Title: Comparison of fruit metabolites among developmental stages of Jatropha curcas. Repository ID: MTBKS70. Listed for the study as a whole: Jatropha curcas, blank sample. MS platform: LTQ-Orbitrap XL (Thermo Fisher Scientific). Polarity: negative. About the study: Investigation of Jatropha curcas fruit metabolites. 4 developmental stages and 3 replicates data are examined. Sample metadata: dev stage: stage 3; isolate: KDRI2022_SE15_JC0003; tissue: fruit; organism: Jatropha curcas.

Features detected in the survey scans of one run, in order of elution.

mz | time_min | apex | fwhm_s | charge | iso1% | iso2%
1136.658 | 26.76 | 7.8e4 | 25 | 1 | 74 | -
217.029 | 26.79 | 2.3e5 | 363 | - | - | -
495.149 | 26.82 | 2.1e5 | 9 | 1 | 16 | -
242.051 | 26.82 | 1.8e5 | 200 | - | - | -
493.227 | 26.88 | 3.4e5 | 9 | 1 | 24 | -
287.055 | 26.91 | 8.5e4 | 9 | - | - | -
225.056 | 26.94 | 1.5e5 | 21 | - | - | -
179.053 | 26.94 | 9.8e4 | 18 | - | - | -
199.104 | 26.94 | 7.7e4 | 28 | - | - | -
613.118 | 26.97 | 7.5e4 | 9 | - | - | -
180.989 | 27.12 | 6.9e4 | 51 | - | - | -
416.089 | 27.21 | 1.1e5 | 161 | - | - | -
383.011 | 27.24 | 7.6e4 | 76 | - | - | -
225.057 | 27.27 | 2.0e5 | 23 | - | - | -
225.067 | 27.30 | 9.2e4 | 27 | - | - | -
447.250 | 27.32 | 1.9e5 | 182 | - | - | -
227.128 | 27.32 | 8.0e4 | 11 | - | - | -
179.052 | 27.35 | 8.4e4 | 39 | - | - | -
375.201 | 27.47 | 1.3e5 | 9 | - | - | -
402.025 | 27.47 | 7.5e4 | 108 | - | - | -
219.965 | 27.50 | 4.3e5 | 889 | 1 | 6 | -
585.232 | 27.50 | 1.6e5 | 11 | 1 | 41 | -
631.237 | 27.50 | 1.1e5 | 11 | 1 | 55 | -
577.420 | 27.50 | 8.1e4 | 27 | - | - | -
227.065 | 27.74 | 4.3e5 | 493 | 1 | 8 | -
225.067 | 27.74 | 1.0e5 | 28 | - | - | -
225.057 | 27.77 | 2.5e5 | 19 | - | - | -
388.212 | 27.83 | 1.2e5 | 11 | - | - | -
563.175 | 27.91 | 1.1e5 | 11 | - | - | -
598.279 | 27.91 | 8.5e4 | 7 | - | - | -
577.553 | 27.91 | 6.6e4 | 42 | - | - | -
876.327 | 28.03 | 4.0e5 | 887 | - | - | -
483.244 | 28.03 | 8.0e4 | 7 | - | - | -
199.107 | 28.06 | 7.1e4 | 16 | - | - | -
631.238 | 28.12 | 7.4e4 | 9 | - | - | -
225.057 | 28.18 | 1.5e5 | 16 | - | - | -
350.109 | 28.30 | 8.0e4 | 142 | - | - | -
130.992 | 28.30 | 7.0e4 | 113 | - | - | -
199.106 | 28.33 | 7.5e4 | 89 | - | - | -
483.243 | 28.36 | 2.6e5 | 9 | 1 | 31 | -
225.057 | 28.36 | 1.5e5 | 9 | - | - | -
657.108 | 28.42 | 3.5e5 | 11 | 1 | 31 | -
400.028 | 28.50 | 1.2e5 | 342 | - | - | -
209.055 | 28.53 | 1.2e5 | 244 | - | - | -
475.044 | 28.56 | 1.0e5 | 18 | - | - | -
465.188 | 28.56 | 9.6e4 | 9 | - | - | -
571.070 | 28.62 | 2.2e5 | 482 | - | - | -
267.071 | 28.68 | 9.2e4 | 163 | - | - | -
569.073 | 28.77 | 2.8e5 | 519 | - | - | -
179.043 | 28.80 | 7.0e4 | 19 | - | - | -
225.054 | 28.83 | 7.7e4 | 44 | - | - | -
572.290 | 28.89 | 1.0e5 | 69 | - | - | -
129.019 | 28.92 | 1.0e5 | 134 | - | - | -
181.060 | 28.95 | 1.8e5 | 584 | - | - | -
838.304 | 28.95 | 7.1e4 | 9 | - | - | -
285.040 | 28.98 | 2.0e5 | 11 | - | - | -
199.102 | 28.98 | 7.4e4 | 27 | - | - | -
225.069 | 29.01 | 7.1e4 | 35 | - | - | -
191.056 | 29.06 | 4.2e5 | 381 | - | - | -
571.287 | 29.12 | 3.7e5 | 85 | - | - | -
225.054 | 29.12 | 1.0e5 | 90 | - | - | -
403.018 | 29.12 | 7.8e4 | 306 | - | - | -
835.352 | 29.15 | 9.7e4 | 55 | - | - | -
149.045 | 29.18 | 3.9e5 | 508 | - | - | -
179.043 | 29.24 | 6.7e4 | 12 | - | - | -
322.122 | 29.30 | 1.3e5 | 220 | - | - | -
225.057 | 29.33 | 2.1e5 | 32 | - | - | -
179.053 | 29.33 | 1.4e5 | 16 | - | - | -
225.065 | 29.36 | 3.1e5 | 12 | - | - | -
649.363 | 29.39 | 7.7e4 | 19 | - | - | -
325.183 | 29.45 | 1.3e5 | 77 | - | - | -
208.063 | 29.51 | 1.9e5 | 327 | - | - | -
411.097 | 29.54 | 1.1e5 | 228 | - | - | -
459.222 | 29.54 | 8.9e4 | 7 | - | - | -
199.099 | 29.57 | 7.7e4 | 35 | - | - | -
866.298 | 29.62 | 6.8e4 | 72 | - | - | -
476.277 | 29.65 | 4.8e5 | 49 | 1 | 23 | -
225.068 | 29.68 | 8.8e4 | 23 | - | - | -
441.931 | 29.71 | 1.7e5 | 51 | - | - | -
350.108 | 29.71 | 7.0e4 | 72 | - | - | -
329.222 | 29.71 | 6.7e4 | 7 | - | - | -
114.028 | 29.77 | 7.8e4 | 105 | - | - | -
535.274 | 29.77 | 7.1e4 | 16 | - | - | -
225.054 | 29.86 | 9.9e4 | 21 | - | - | -
179.051 | 29.86 | 8.6e4 | 16 | - | - | -
327.209 | 29.97 | 1.0e5 | 7 | - | - | -
390.212 | 30.00 | 4.8e5 | 10 | 1 | 20 | -
211.134 | 30.00 | 1.7e5 | 14 | - | - | -
225.057 | 30.00 | 1.4e5 | 24 | - | - | -
395.204 | 30.00 | 1.1e5 | 10 | - | - | -
1157.542 | 30.00 | 1.1e5 | 8 | 1 | 80 | -
229.144 | 30.00 | 9.9e4 | 12 | - | - | -
551.180 | 30.00 | 9.0e4 | 8 | - | - | -
941.611 | 30.00 | 7.5e4 | 8 | 1 | 63 | -
761.459 | 30.03 | 1.6e5 | 12 | 1 | 43 | -
479.227 | 30.06 | 9.9e4 | 10 | - | - | -
225.054 | 30.12 | 6.6e4 | 52 | - | - | -
423.250 | 30.15 | 2.6e5 | 153 | 1 | 23 | -
511.253 | 30.15 | 6.6e4 | 9 | - | - | -
661.274 | 30.20 | 1.6e5 | 183 | - | - | -
147.030 | 30.20 | 7.2e4 | 110 | - | - | -
660.396 | 30.29 | 2.9e5 | 881 | - | - | -
179.058 | 30.32 | 2.1e5 | 9 | - | - | -
433.243 | 30.32 | 8.9e4 | 12 | - | - | -
225.065 | 30.35 | 1.7e5 | 54 | - | - | -
1259.270 | 30.38 | 8.6e4 | 25 | - | - | -
535.275 | 30.38 | 7.6e4 | 11 | - | - | -
225.069 | 30.38 | 7.2e4 | 26 | - | - | -
225.057 | 30.41 | 1.3e5 | 21 | - | - | -
253.056 | 30.44 | 4.6e5 | 813 | 1 | 11 | -
179.052 | 30.47 | 9.5e4 | 30 | - | - | -
225.055 | 30.53 | 9.3e4 | 21 | - | - | -
877.329 | 30.55 | 1.2e5 | 152 | - | - | -
199.095 | 30.58 | 7.7e4 | 19 | - | - | -
1366.646 | 30.70 | 3.5e5 | 9 | 1 | 84 | 28
968.380 | 30.70 | 3.1e5 | 9 | 1 | 53 | 30
1152.372 | 30.70 | 1.9e5 | 9 | 1 | 62 | 72
995.399 | 30.70 | 1.1e5 | 9 | 1 | 39 | -
1281.513 | 30.73 | 2.5e5 | 10 | 1 | 78 | 40
350.108 | 30.78 | 6.9e4 | 33 | - | - | -
133.014 | 30.81 | 2.6e5 | 614 | - | - | -
654.207 | 30.84 | 1.2e5 | 101 | - | - | -
423.001 | 30.90 | 1.6e5 | 12 | - | - | -
433.244 | 30.90 | 1.4e5 | 12 | - | - | -
613.298 | 30.93 | 6.0e5 | 129 | - | - | -
225.067 | 30.95 | 8.7e4 | 24 | - | - | -
479.227 | 30.98 | 2.3e5 | 10 | 1 | 29 | -
225.057 | 30.98 | 2.2e5 | 12 | - | - | -
225.065 | 30.98 | 1.5e5 | 50 | - | - | -
149.045 | 31.01 | 4.3e5 | 378 | - | - | -
179.052 | 31.01 | 7.6e4 | 41 | - | - | -
159.030 | 31.07 | 9.1e4 | 7 | - | - | -
479.240 | 31.18 | 2.6e5 | 115 | - | - | -
1047.629 | 31.18 | 9.5e4 | 55 | 1 | 52 | -
653.204 | 31.21 | 3.5e5 | 113 | - | - | -
783.347 | 31.21 | 3.4e5 | 113 | - | - | -
869.482 | 31.21 | 7.9e4 | 56 | - | - | -
1451.794 | 31.21 | 7.3e4 | 27 | - | - | -
614.301 | 31.24 | 1.7e5 | 132 | - | - | -
833.356 | 31.24 | 1.5e5 | 32 | - | - | -
435.241 | 31.27 | 2.8e5 | 101 | - | - | -
763.475 | 31.30 | 5.2e5 | 12 | 1 | 44 | -
678.341 | 31.30 | 3.7e5 | 12 | 1 | 34 | -
509.295 | 31.30 | 2.4e5 | 12 | 1 | 31 | -
549.201 | 31.30 | 2.2e5 | 12 | 1 | 26 | 62
365.209 | 31.30 | 2.1e5 | 12 | - | - | -
659.472 | 31.30 | 1.2e5 | 7 | - | - | -
392.228 | 31.30 | 1.2e5 | 10 | - | - | -
1264.564 | 31.30 | 9.5e4 | 120 | - | - | -
179.058 | 31.35 | 1.6e5 | 15 | - | - | -
433.224 | 31.35 | 1.4e5 | 41 | - | - | -
433.249 | 31.35 | 6.7e4 | 50 | - | - | -
438.930 | 31.41 | 6.4e5 | 808 | - | - | -
1320.650 | 31.41 | 1.9e5 | 14 | - | - | -
225.056 | 31.44 | 1.2e5 | 24 | - | - | -
179.052 | 31.44 | 8.2e4 | 15 | - | - | -
1263.560 | 31.47 | 1.7e5 | 98 | - | - | -
655.200 | 31.52 | 2.2e5 | 127 | 1 | 35 | -
867.477 | 31.58 | 4.1e5 | 111 | 1 | 51 | -
209.118 | 31.61 | 8.3e4 | 14 | - | - | -
227.128 | 31.64 | 6.9e4 | 7 | - | - | -
152.996 | 31.67 | 7.4e5 | 94 | - | - | -
363.180 | 31.67 | 1.2e5 | 10 | - | - | -
350.109 | 31.67 | 7.8e4 | 32 | - | - | -
327.217 | 31.69 | 4.6e5 | 10 | 1 | 21 | -
199.093 | 31.69 | 7.6e4 | 56 | - | - | -
242.176 | 31.72 | 1.1e5 | 10 | - | - | -
661.399 | 31.72 | 7.2e4 | 116 | - | - | -
179.051 | 31.78 | 7.4e4 | 31 | - | - | -
501.222 | 31.81 | 8.2e4 | 101 | - | - | -
784.351 | 31.81 | 7.7e4 | 43 | - | - | -
225.068 | 31.81 | 6.6e4 | 24 | - | - | -
179.059 | 31.87 | 1.4e5 | 24 | - | - | -
433.225 | 31.87 | 1.2e5 | 38 | - | - | -
179.052 | 31.87 | 9.3e4 | 17 | - | - | -
199.093 | 31.95 | 8.2e4 | 66 | - | - | -
225.057 | 32.01 | 1.1e5 | 10 | - | - | -
179.052 | 32.01 | 1.0e5 | 17 | - | - | -
325.184 | 32.12 | 3.0e5 | 62 | 1 | 28 | -
179.051 | 32.27 | 8.4e4 | 22 | - | - | -
173.045 | 32.32 | 1.0e5 | 127 | - | - | -
152.996 | 32.38 | 4.9e5 | 47 | - | - | -
135.030 | 32.47 | 9.3e4 | 421 | - | - | -
225.056 | 32.52 | 1.5e5 | 7 | - | - | -
433.226 | 32.52 | 1.2e5 | 40 | - | - | -
131.035 | 32.70 | 4.6e5 | 840 | - | - | -
199.094 | 32.76 | 7.0e4 | 16 | - | - | -
225.056 | 32.81 | 1.2e5 | 19 | - | - | -
385.222 | 32.81 | 7.3e4 | 7 | - | - | -
834.360 | 32.81 | 6.7e4 | 32 | - | - | -
325.201 | 32.90 | 8.0e4 | 26 | - | - | -
442.924 | 32.93 | 3.8e5 | 298 | - | - | -
129.019 | 32.93 | 1.0e5 | 116 | - | - | -
225.057 | 32.99 | 1.2e5 | 28 | - | - | -
199.091 | 33.02 | 7.4e4 | 16 | - | - | -
1050.291 | 33.11 | 1.4e5 | 16 | - | - | -
199.091 | 33.11 | 7.3e4 | 30 | - | - | -
445.198 | 33.14 | 9.3e4 | 11 | - | - | -
179.052 | 33.20 | 9.6e4 | 18 | - | - | -
350.108 | 33.20 | 8.2e4 | 58 | - | - | -
225.055 | 33.55 | 8.4e4 | 21 | - | - | -
225.056 | 33.61 | 9.5e4 | 46 | - | - | -
179.051 | 33.81 | 7.7e4 | 7 | - | - | -
191.056 | 33.93 | 4.8e5 | 385 | - | - | -
521.295 | 33.96 | 8.0e4 | 14 | - | - | -
561.201 | 33.96 | 6.7e4 | 7 | - | - | -
690.341 | 33.99 | 7.3e4 | 14 | - | - | -
102.028 | 34.11 | 7.9e4 | 46 | - | - | -
222.956 | 34.14 | 5.5e5 | 885 | - | - | -
1180.433 | 34.14 | 1.5e5 | 65 | 1 | 33 | -
225.065 | 34.23 | 1.5e5 | 25 | - | - | -
447.250 | 34.26 | 2.5e5 | 57 | - | - | -
179.059 | 34.29 | 1.2e5 | 12 | - | - | -
179.043 | 34.29 | 7.6e4 | 18 | - | - | -
865.295 | 34.31 | 1.4e5 | 270 | - | - | -
1145.683 | 34.34 | 7.5e5 | 884 | - | - | -
444.921 | 34.34 | 9.1e4 | 26 | - | - | -
350.108 | 34.37 | 7.1e4 | 51 | - | - | -
327.217 | 34.40 | 7.6e4 | 41 | - | - | -
698.213 | 34.43 | 4.5e5 | 821 | - | - | -
208.063 | 34.43 | 1.8e5 | 197 | - | - | -
347.186 | 34.49 | 2.1e5 | 11 | 1 | 17 | -
448.254 | 34.49 | 6.8e4 | 60 | - | - | -
343.045 | 34.55 | 4.1e5 | 12 | 1 | 18 | -
431.219 | 34.55 | 1.9e5 | 323 | - | - | -
1099.678 | 34.58 | 8.4e4 | 46 | - | - | -
322.202 | 34.58 | 7.3e4 | 12 | - | - | -
130.992 | 34.58 | 6.6e4 | 34 | - | - | -
304.112 | 34.61 | 3.4e5 | 823 | - | - | -
1051.284 | 34.61 | 1.7e5 | 173 | - | - | -
1319.647 | 34.64 | 2.3e5 | 296 | - | - | -
1178.427 | 34.67 | 7.3e5 | 660 | - | - | -
548.297 | 34.67 | 7.6e4 | 7 | - | - | -
225.055 | 34.70 | 8.6e4 | 39 | - | - | -
577.460 | 34.70 | 7.1e4 | 12 | - | - | -
1146.687 | 34.73 | 5.2e5 | 879 | 1 | 42 | -
199.093 | 34.79 | 7.3e4 | 18 | - | - | -
1052.287 | 34.81 | 8.1e4 | 71 | - | - | -
179.052 | 34.90 | 8.3e4 | 28 | - | - | -
225.056 | 34.90 | 7.8e4 | 16 | - | - | -
1179.430 | 35.02 | 4.0e5 | 313 | - | - | -
1448.787 | 35.02 | 3.3e5 | 287 | 1 | 84 | 49
1049.287 | 35.02 | 2.5e5 | 303 | - | - | -
1321.645 | 35.02 | 2.1e5 | 231 | - | - | -
699.205 | 35.02 | 1.2e5 | 119 | - | - | -
699.216 | 35.02 | 1.1e5 | 65 | - | - | -
394.975 | 35.11 | 3.7e5 | 14 | - | - | -
330.979 | 35.11 | 2.6e5 | 14 | - | - | -
199.091 | 35.17 | 8.0e4 | 143 | - | - | -
179.052 | 35.29 | 7.7e4 | 32 | - | - | -
225.057 | 35.31 | 1.0e5 | 14 | - | - | -
343.248 | 35.43 | 2.5e5 | 14 | 1 | 20 | -
433.226 | 35.43 | 1.5e5 | 14 | - | - | -
225.065 | 35.43 | 7.8e4 | 10 | - | - | -
653.203 | 35.49 | 2.3e5 | 61 | - | - | -
161.960 | 35.49 | 2.0e5 | 303 | - | - | -
613.298 | 35.52 | 3.8e5 | 56 | 1 | 28 | -
655.200 | 35.52 | 1.4e5 | 56 | - | - | -
1263.560 | 35.52 | 1.4e5 | 42 | 1 | 63 | -
179.053 | 35.52 | 8.1e4 | 12 | - | - | -
435.241 | 35.55 | 1.9e5 | 54 | - | - | -
225.057 | 35.55 | 7.2e4 | 28 | - | - | -
654.207 | 35.57 | 7.6e4 | 44 | - | - | -
179.051 | 35.57 | 6.6e4 | 17 | - | - | -
782.343 | 35.60 | 5.8e5 | 65 | 1 | 35 | -
1322.648 | 35.60 | 1.3e5 | 141 | - | - | -
867.477 | 35.63 | 1.8e5 | 42 | 1 | 56 | -
433.226 | 35.69 | 1.1e5 | 16 | - | - | -
208.063 | 35.81 | 2.0e5 | 136 | 1 | 18 | -
719.192 | 35.81 | 9.3e4 | 28 | - | - | -
562.313 | 35.86 | 3.1e5 | 17 | 1 | 28 | -
479.240 | 35.89 | 1.6e5 | 59 | - | - | -
337.204 | 35.92 | 8.4e4 | 21 | - | - | -
199.089 | 35.95 | 8.2e4 | 71 | - | - | -
326.187 | 36.04 | 1.1e5 | 39 | - | - | -
962.496 | 36.13 | 2.3e5 | 823 | - | - | -
775.547 | 36.13 | 1.5e5 | 87 | - | - | -
350.108 | 36.13 | 6.7e4 | 32 | - | - | -
325.183 | 36.16 | 7.5e5 | 39 | - | - | -
199.090 | 36.19 | 7.3e4 | 20 | - | - | -
439.934 | 36.24 | 1.1e5 | 60 | - | - | -
309.206 | 36.27 | 7.8e5 | 11 | 1 | 20 | -
719.485 | 36.27 | 2.4e5 | 134 | 1 | 50 | -
291.196 | 36.27 | 1.2e5 | 12 | - | - | -
1024.466 | 36.42 | 6.7e5 | 11 | 1 | 50 | 16
711.334 | 36.42 | 5.0e5 | 9 | 1 | 35 | 23
675.358 | 36.42 | 4.7e5 | 12 | 1 | 34 | -
895.326 | 36.42 | 3.5e5 | 11 | 1 | 50 | 76
1109.600 | 36.42 | 2.8e5 | 11 | 1 | 45 | 23
738.353 | 36.42 | 1.6e5 | 7 | 1 | 28 | -
687.576 | 36.42 | 1.2e5 | 56 | 1 | 38 | -
481.256 | 36.45 | 3.6e5 | 30 | 1 | 25 | -
397.134 | 36.45 | 7.3e4 | 9 | - | - | -
381.014 | 36.45 | 6.6e4 | 29 | - | - | -
507.271 | 36.51 | 1.9e5 | 32 | 1 | 23 | -
750.535 | 36.51 | 1.8e5 | 150 | - | - | -
225.056 | 36.51 | 7.7e4 | 12 | - | - | -
179.052 | 36.54 | 8.8e4 | 16 | - | - | -
1148.693 | 36.57 | 6.7e4 | 77 | - | - | -
749.531 | 36.60 | 4.0e5 | 117 | - | - | -
163.957 | 36.60 | 1.3e5 | 191 | - | - | -
745.500 | 36.63 | 1.0e5 | 68 | - | - | -
251.066 | 36.71 | 2.4e5 | 13 | - | - | -
251.077 | 36.71 | 1.2e5 | 10 | - | - | -
852.256 | 36.71 | 1.0e5 | 12 | - | - | -
776.551 | 36.71 | 6.9e4 | 85 | - | - | -
539.125 | 36.74 | 4.3e5 | 12 | 1 | 30 | 26
685.313 | 36.74 | 2.3e5 | 12 | 1 | 38 | -
723.117 | 36.74 | 1.8e5 | 12 | 1 | 64 | 63
475.033 | 36.74 | 1.0e5 | 12 | - | - | -
297.076 | 36.77 | 2.9e5 | 12 | 1 | 17 | -
431.133 | 36.77 | 1.9e5 | 13 | 1 | 17 | -
251.076 | 36.77 | 1.7e5 | 10 | - | - | -
314.066 | 36.77 | 1.7e5 | 15 | - | - | -
251.057 | 36.77 | 6.8e4 | 5 | - | - | -
545.253 | 36.79 | 1.0e5 | 10 | - | - | -
221.154 | 36.79 | 8.4e4 | 8 | - | - | -
461.217 | 36.79 | 7.3e4 | 10 | - | - | -
293.175 | 36.82 | 7.7e5 | 12 | 1 | 19 | -
236.105 | 36.82 | 8.7e4 | 10 | - | - | -
179.053 | 36.85 | 7.1e4 | 14 | - | - | -
803.477 | 36.88 | 2.5e5 | 26 | - | - | -
830.488 | 36.91 | 1.6e5 | 22 | - | - | -
1059.669 | 36.91 | 1.3e5 | 9 | - | - | -
880.483 | 36.91 | 9.3e4 | 22 | - | - | -
895.453 | 36.91 | 7.4e4 | 7 | - | - | -
1132.605 | 36.91 | 6.8e4 | 21 | - | - | -
1199.729 | 36.94 | 5.0e5 | 20 | 1 | 73 | -
765.442 | 36.96 | 1.8e5 | 15 | 1 | 27 | -
863.452 | 36.96 | 1.0e5 | 22 | - | - | -
765.403 | 36.96 | 8.6e4 | 10 | - | - | -
811.440 | 36.96 | 8.1e4 | 10 | - | - | -
765.542 | 36.96 | 7.6e4 | 12 | - | - | -
855.482 | 36.99 | 8.1e4 | 17 | - | - | -
765.418 | 36.99 | 8.0e4 | 10 | - | - | -
812.525 | 36.99 | 7.8e4 | 8 | - | - | -
957.550 | 36.99 | 6.7e4 | 19 | - | - | -
721.441 | 37.02 | 7.5e5 | 15 | - | - | -
899.508 | 37.02 | 1.7e5 | 17 | 1 | 39 | -
175.332 | 37.02 | 1.0e5 | 10 | - | - | -
175.444 | 37.02 | 7.7e4 | 8 | - | - | -
723.441 | 37.02 | 7.6e4 | 29 | 1 | 37 | -
765.519 | 37.05 | 2.3e5 | 12 | 1 | 51 | -
911.416 | 37.05 | 2.3e5 | 7 | 1 | 38 | -
811.466 | 37.05 | 2.2e5 | 10 | 1 | 20 | -
855.519 | 37.05 | 1.1e5 | 13 | - | - | -
765.548 | 37.05 | 8.5e4 | 12 | - | - | -
765.463 | 37.07 | 7.0e5 | 15 | - | - | -
811.525 | 37.07 | 1.3e5 | 12 | - | - | -
841.502 | 37.07 | 8.7e4 | 13 | - | - | -
722.446 | 37.10 | 2.5e5 | 22 | - | - | -
879.479 | 37.10 | 2.1e5 | 22 | - | - | -
1487.858 | 37.10 | 1.4e5 | 9 | 1 | 67 | 34
1201.736 | 37.10 | 1.1e5 | 20 | - | - | -
721.427 | 37.13 | 3.3e5 | 7 | - | - | -
675.359 | 37.13 | 1.3e5 | 9 | 1 | 31 | -
711.335 | 37.13 | 7.4e4 | 12 | - | - | -
1024.467 | 37.16 | 1.9e5 | 7 | 1 | 45 | -
895.327 | 37.16 | 1.1e5 | 9 | - | - | -
309.206 | 37.22 | 6.4e5 | 25 | 1 | 19 | -
225.056 | 37.28 | 9.6e4 | 42 | - | - | -
125.024 | 37.31 | 2.8e5 | 450 | - | - | -
782.343 | 37.31 | 1.2e5 | 58 | - | - | -
179.052 | 37.34 | 8.3e4 | 34 | - | - | -
257.175 | 37.34 | 7.6e4 | 28 | - | - | -
1099.678 | 37.37 | 7.8e4 | 41 | - | - | -
225.065 | 37.43 | 1.8e5 | 23 | - | - | -
350.109 | 37.49 | 7.3e4 | 56 | - | - | -
531.279 | 37.49 | 7.1e4 | 12 | - | - | -
566.344 | 37.52 | 3.4e5 | 33 | - | - | -
1147.690 | 37.52 | 2.2e5 | 424 | - | - | -
699.217 | 37.52 | 8.0e4 | 60 | - | - | -
147.030 | 37.54 | 6.8e4 | 28 | - | - | -
541.332 | 37.57 | 2.2e5 | 30 | - | - | -
613.298 | 37.57 | 7.2e4 | 34 | - | - | -
405.267 | 37.57 | 6.9e4 | 35 | - | - | -
567.348 | 37.60 | 9.8e4 | 28 | - | - | -
843.433 | 37.60 | 6.6e4 | 33 | 1 | 54 | -
540.329 | 37.69 | 6.8e5 | 33 | - | - | -
876.327 | 37.69 | 4.2e5 | 662 | - | - | -
1136.658 | 37.69 | 7.4e4 | 42 | - | - | -
440.927 | 37.72 | 7.2e5 | 270 | - | - | -
659.393 | 37.72 | 6.9e5 | 475 | - | - | -
394.107 | 37.72 | 6.5e5 | 148 | 1 | 15 | -
399.024 | 37.72 | 5.1e5 | 199 | 1 | 17 | 61
215.032 | 37.72 | 3.6e5 | 90 | - | - | -
264.967 | 37.72 | 1.5e5 | 47 | - | - | -
217.029 | 37.72 | 1.1e5 | 69 | - | - | -
112.985 | 37.72 | 9.2e4 | 72 | - | - | -
528.164 | 37.75 | 7.8e5 | 313 | 1 | 26 | 5
442.924 | 37.75 | 3.2e5 | 272 | - | - | -
225.057 | 37.75 | 8.7e4 | 14 | - | - | -
661.399 | 37.75 | 6.8e4 | 46 | - | - | -
179.052 | 37.78 | 7.8e4 | 16 | - | - | -
949.529 | 37.87 | 4.8e5 | 9 | 1 | 53 | 15
823.370 | 37.87 | 4.2e5 | 12 | 1 | 46 | -
654.324 | 37.87 | 3.5e5 | 14 | 1 | 32 | -
1304.587 | 37.87 | 1.5e5 | 12 | 1 | 61 | 28
225.064 | 37.87 | 1.4e5 | 10 | - | - | -
908.502 | 37.87 | 1.1e5 | 14 | 1 | 48 | -
